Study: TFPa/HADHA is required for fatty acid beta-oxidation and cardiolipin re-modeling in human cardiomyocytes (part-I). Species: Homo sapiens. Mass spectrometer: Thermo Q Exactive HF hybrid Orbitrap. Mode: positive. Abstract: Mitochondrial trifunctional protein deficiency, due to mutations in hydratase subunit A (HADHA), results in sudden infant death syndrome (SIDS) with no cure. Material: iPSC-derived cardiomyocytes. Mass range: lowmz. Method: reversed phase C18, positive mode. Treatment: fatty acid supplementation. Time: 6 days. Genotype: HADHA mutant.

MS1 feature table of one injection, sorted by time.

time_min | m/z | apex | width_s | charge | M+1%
11.76 | 138.128 | 1.7e5 | 3 | - | -
11.76 | 963.906 | 1.6e5 | 3 | - | -
11.77 | 214.101 | 1.1e6 | 9 | - | -
11.77 | 135.084 | 5.8e5 | 10 | - | -
11.77 | 194.117 | 1.9e5 | 2 | - | -
11.78 | 934.880 | 1.8e6 | 5 | 1 | 74
11.78 | 962.902 | 6.5e5 | 4 | - | -
11.78 | 130.153 | 2.8e5 | 2 | - | -
11.78 | 166.098 | 2.5e5 | 5 | - | -
11.78 | 1004.957 | 2.2e5 | 4 | 1 | 71
11.78 | 1014.935 | 2.1e5 | 2 | - | -
11.78 | 989.923 | 1.9e5 | 4 | - | -
11.78 | 214.112 | 1.8e5 | 3 | - | -
11.78 | 208.891 | 1.8e5 | 2 | - | -
11.79 | 939.835 | 6.7e5 | 4 | 1 | 66
11.79 | 913.819 | 3.0e5 | 4 | 1 | 59
11.79 | 967.855 | 2.1e5 | 2 | - | -
11.79 | 217.967 | 1.9e5 | 13 | - | -
11.81 | 908.864 | 8.4e5 | 3 | 1 | 75
11.81 | 129.102 | 5.8e5 | 18 | - | -
11.81 | 130.153 | 2.8e5 | 5 | - | -
11.82 | 317.115 | 6.0e5 | 22 | - | -
11.83 | 149.019 | 8.3e5 | 4 | - | -
11.83 | 214.071 | 3.3e5 | 14 | - | -
11.83 | 130.166 | 3.0e5 | 5 | - | -
11.83 | 277.911 | 2.0e5 | 5 | - | -
11.84 | 325.221 | 7.4e5 | 15 | - | -
11.84 | 1038.941 | 4.1e5 | 5 | 1 | 86
11.84 | 1012.926 | 4.0e5 | 9 | 1 | 85
11.84 | 198.177 | 3.3e5 | 8 | - | -
11.84 | 149.030 | 3.2e5 | 6 | - | -
11.84 | 579.293 | 3.1e5 | 20 | - | -
11.84 | 429.240 | 2.8e5 | 13 | - | -
11.84 | 537.395 | 2.3e5 | 11 | - | -
11.84 | 1043.898 | 2.1e5 | 2 | - | -
11.84 | 1017.882 | 2.0e5 | 7 | 1 | 86
11.84 | 190.050 | 1.9e5 | 4 | - | -
11.84 | 751.562 | 1.8e5 | 3 | - | -
11.85 | 214.074 | 5.0e5 | 31 | - | -
11.85 | 214.109 | 2.1e5 | 4 | - | -
11.85 | 415.211 | 2.1e5 | 6 | - | -
11.87 | 813.766 | 2.4e5 | 4 | 1 | 76
11.87 | 192.074 | 2.8e5 | 3 | - | -
11.88 | 808.812 | 8.1e5 | 4 | 1 | 57
11.88 | 121.028 | 3.6e5 | 15 | - | -
11.88 | 130.165 | 3.4e5 | 9 | - | -
11.88 | 691.419 | 1.9e5 | 3 | - | -
11.88 | 764.573 | 1.7e5 | 5 | - | -
11.88 | 919.886 | 1.9e5 | 3 | - | -
11.88 | 918.883 | 1.9e5 | 3 | - | -
11.88 | 214.116 | 1.8e5 | 5 | - | -
11.89 | 135.084 | 6.2e5 | 6 | - | -
11.90 | 866.854 | 6.9e5 | 3 | 1 | 71
11.90 | 892.869 | 4.9e5 | 4 | 1 | 68
11.90 | 871.810 | 3.9e5 | 3 | 1 | 80
11.90 | 897.824 | 2.8e5 | 4 | 1 | 65
11.91 | 192.138 | 2.7e5 | 32 | - | -
11.91 | 214.034 | 2.5e5 | 8 | - | -
11.91 | 130.154 | 2.2e5 | 4 | - | -
11.91 | 593.586 | 2.1e5 | 3 | - | -
11.91 | 281.843 | 1.7e5 | 4 | - | -
11.92 | 752.728 | 3.5e5 | 3 | 1 | 49
11.92 | 757.683 | 3.1e5 | 3 | 1 | 44
11.93 | 135.084 | 7.0e5 | 6 | - | -
11.93 | 214.105 | 5.3e5 | 16 | - | -
11.93 | 130.153 | 3.5e5 | 9 | - | -
11.93 | 214.953 | 2.4e5 | 3 | - | -
11.93 | 210.313 | 2.2e5 | 2 | - | -
11.93 | 196.159 | 1.9e5 | 5 | - | -
11.93 | 369.351 | 1.6e6 | 3 | 1 | 33
11.93 | 213.232 | 2.3e5 | 3 | - | -
11.94 | 944.899 | 1.6e5 | 4 | - | -
11.96 | 151.027 | 3.1e5 | 9 | - | -
11.96 | 130.163 | 8.0e5 | 2 | - | -
11.96 | 822.827 | 7.7e5 | 3 | 1 | 49
11.96 | 1014.941 | 7.1e5 | 3 | 1 | 65
11.96 | 993.882 | 4.3e5 | 3 | 1 | 62
11.96 | 130.166 | 3.5e5 | 2 | - | -
11.96 | 1019.896 | 1.9e5 | 2 | 1 | 43
11.96 | 827.783 | 1.5e5 | 2 | - | -
11.97 | 988.927 | 1.3e6 | 3 | 1 | 75
11.97 | 1059.003 | 1.8e5 | 3 | - | -
11.97 | 184.986 | 1.5e5 | 6 | - | -
11.98 | 967.864 | 3.0e5 | 3 | 1 | 64
11.98 | 371.315 | 2.7e5 | 5 | - | -
11.98 | 1032.987 | 1.6e5 | 2 | - | -
11.98 | 962.911 | 1.1e6 | 3 | 1 | 68
11.98 | 936.894 | 3.7e5 | 3 | 1 | 76
11.99 | 750.558 | 3.5e5 | 4 | - | -
11.99 | 1040.956 | 2.5e5 | 4 | 1 | 71
12.00 | 465.377 | 2.0e5 | 4 | - | -
12.00 | 279.136 | 1.9e5 | 4 | - | -
12.00 | 172.133 | 1.5e5 | 11 | - | -
12.01 | 210.314 | 1.9e5 | 5 | - | -
12.02 | 196.159 | 1.9e5 | 5 | - | -
12.02 | 280.155 | 1.8e5 | 4 | - | -
12.03 | 836.843 | 1.2e6 | 2 | 1 | 63
12.03 | 494.411 | 1.6e5 | 4 | - | -
12.03 | 135.084 | 6.9e5 | 4 | - | -
12.03 | 214.144 | 2.3e5 | 10 | - | -
12.03 | 214.030 | 2.0e5 | 6 | - | -
12.04 | 149.016 | 4.4e5 | 10 | 1 | 14
12.04 | 130.153 | 3.4e5 | 5 | - | -
12.04 | 415.212 | 1.6e5 | 4 | - | -
12.04 | 138.091 | 1.6e5 | 10 | - | -
12.05 | 214.070 | 3.3e5 | 7 | - | -
12.05 | 214.952 | 2.9e5 | 5 | - | -
12.05 | 214.033 | 2.6e5 | 7 | - | -
12.06 | 217.970 | 1.8e5 | 9 | - | -
12.07 | 1066.952 | 6.2e5 | 2 | 1 | 77
12.07 | 188.055 | 4.2e5 | 42 | - | -
12.07 | 1042.972 | 2.5e5 | 3 | 1 | 90
12.07 | 1118.983 | 2.1e5 | 2 | 1 | 106
12.07 | 269.226 | 2.0e5 | 7 | - | -
12.08 | 1016.957 | 4.1e5 | 3 | 1 | 73
12.08 | 371.240 | 3.2e5 | 29 | - | -
12.08 | 1092.966 | 2.6e5 | 3 | 1 | 88
12.08 | 850.859 | 6.9e5 | 3 | - | -
12.08 | 851.861 | 6.1e5 | 2 | 1 | 16
12.08 | 990.942 | 4.0e5 | 3 | 1 | 92
12.08 | 256.821 | 2.1e5 | 7 | - | -
12.08 | 370.355 | 1.7e5 | 3 | - | -
12.08 | 1072.909 | 1.7e5 | 5 | - | -
12.08 | 351.988 | 1.6e5 | 3 | - | -
12.08 | 160.015 | 1.6e5 | 3 | - | -
12.08 | 964.925 | 1.5e5 | 2 | - | -
12.09 | 214.109 | 3.3e5 | 4 | - | -
12.09 | 214.113 | 1.9e5 | 8 | - | -
12.11 | 130.154 | 3.3e5 | 5 | - | -
12.11 | 196.145 | 1.7e5 | 8 | - | -
12.13 | 864.874 | 1.3e6 | 2 | 1 | 50
12.13 | 357.147 | 1.6e5 | 8 | - | -
12.13 | 663.453 | 3.3e5 | 9 | 1 | 56
12.13 | 408.311 | 1.7e5 | 8 | - | -
12.13 | 280.154 | 1.7e5 | 4 | - | -
12.14 | 196.160 | 1.7e5 | 3 | - | -
12.14 | 214.144 | 1.7e5 | 5 | - | -
12.15 | 198.177 | 2.5e5 | 7 | - | -
12.15 | 177.164 | 1.6e5 | 3 | - | -
12.15 | 167.034 | 1.3e6 | 31 | 1 | 6
12.15 | 1094.982 | 3.8e5 | 4 | 1 | 63
12.15 | 201.058 | 2.9e5 | 2 | - | -
12.15 | 190.050 | 2.4e5 | 2 | - | -
12.15 | 1120.995 | 1.5e5 | 4 | - | -
12.16 | 878.889 | 4.5e5 | 2 | 1 | 67
12.16 | 382.286 | 2.8e5 | 4 | - | -
12.17 | 210.313 | 2.0e5 | 3 | - | -
12.17 | 149.030 | 4.8e5 | 14 | - | -
12.17 | 214.109 | 2.6e5 | 6 | - | -
12.17 | 279.136 | 2.5e5 | 8 | - | -
12.18 | 381.297 | 1.7e5 | 13 | - | -
12.19 | 214.080 | 1.6e6 | 31 | - | -
12.19 | 210.058 | 2.1e5 | 2 | - | -
12.20 | 135.084 | 7.2e5 | 18 | - | -
12.20 | 892.905 | 4.2e5 | 3 | 1 | 87
12.20 | 228.196 | 2.1e5 | 3 | - | -
12.21 | 339.345 | 1.8e5 | 3 | - | -
12.21 | 281.843 | 1.6e5 | 7 | - | -
12.22 | 130.153 | 3.3e5 | 9 | - | -
12.22 | 214.147 | 2.6e5 | 19 | - | -
12.22 | 217.967 | 1.9e5 | 11 | - | -
12.22 | 156.138 | 1.6e5 | 3 | - | -
12.23 | 219.048 | 7.4e5 | 71 | - | -
12.23 | 137.071 | 2.2e5 | 4 | - | -
12.24 | 214.063 | 1.7e5 | 7 | - | -
12.25 | 214.105 | 5.2e5 | 33 | - | -
12.25 | 213.233 | 1.8e5 | 4 | - | -
12.26 | 142.004 | 2.9e5 | 8 | - | -
12.27 | 304.211 | 1.7e5 | 3 | - | -
12.28 | 214.074 | 5.3e5 | 13 | - | -
12.28 | 239.149 | 1.7e5 | 4 | - | -
12.30 | 367.336 | 1.7e6 | 2 | 1 | 26
12.30 | 225.209 | 1.7e6 | 35 | - | -
12.30 | 132.138 | 1.4e6 | 50 | - | -
12.30 | 338.233 | 1.3e6 | 49 | - | -
12.30 | 338.342 | 8.1e5 | 33 | - | -
12.30 | 213.191 | 6.9e5 | 34 | - | -
12.30 | 532.439 | 6.7e5 | 24 | 1 | 48
12.30 | 121.028 | 5.8e5 | 39 | - | -
12.30 | 1042.988 | 5.2e5 | 2 | - | -
12.30 | 212.074 | 4.6e5 | 64 | - | -
12.30 | 227.206 | 4.6e5 | 36 | - | -
12.30 | 419.315 | 4.4e5 | 10 | 1 | 20
12.30 | 315.231 | 2.6e5 | 4 | - | -
12.30 | 432.238 | 2.5e5 | 5 | - | -
12.30 | 506.421 | 2.2e5 | 7 | - | -
12.30 | 515.413 | 2.1e5 | 3 | - | -
12.30 | 501.409 | 1.8e5 | 6 | - | -
12.30 | 359.099 | 1.7e5 | 4 | - | -
12.30 | 408.311 | 1.6e5 | 10 | - | -
12.30 | 145.178 | 1.8e5 | 4 | - | -
12.31 | 1101.010 | 7.9e5 | 2 | 1 | 82
12.31 | 210.315 | 2.4e5 | 3 | - | -
12.31 | 142.996 | 2.0e5 | 7 | - | -
12.31 | 238.213 | 1.8e5 | 9 | - | -
12.31 | 167.154 | 1.7e5 | 6 | - | -
12.32 | 160.023 | 5.8e5 | 48 | - | -
12.32 | 233.112 | 5.4e5 | 56 | - | -
12.32 | 133.142 | 1.7e5 | 4 | - | -
12.32 | 201.058 | 1.9e5 | 5 | - | -
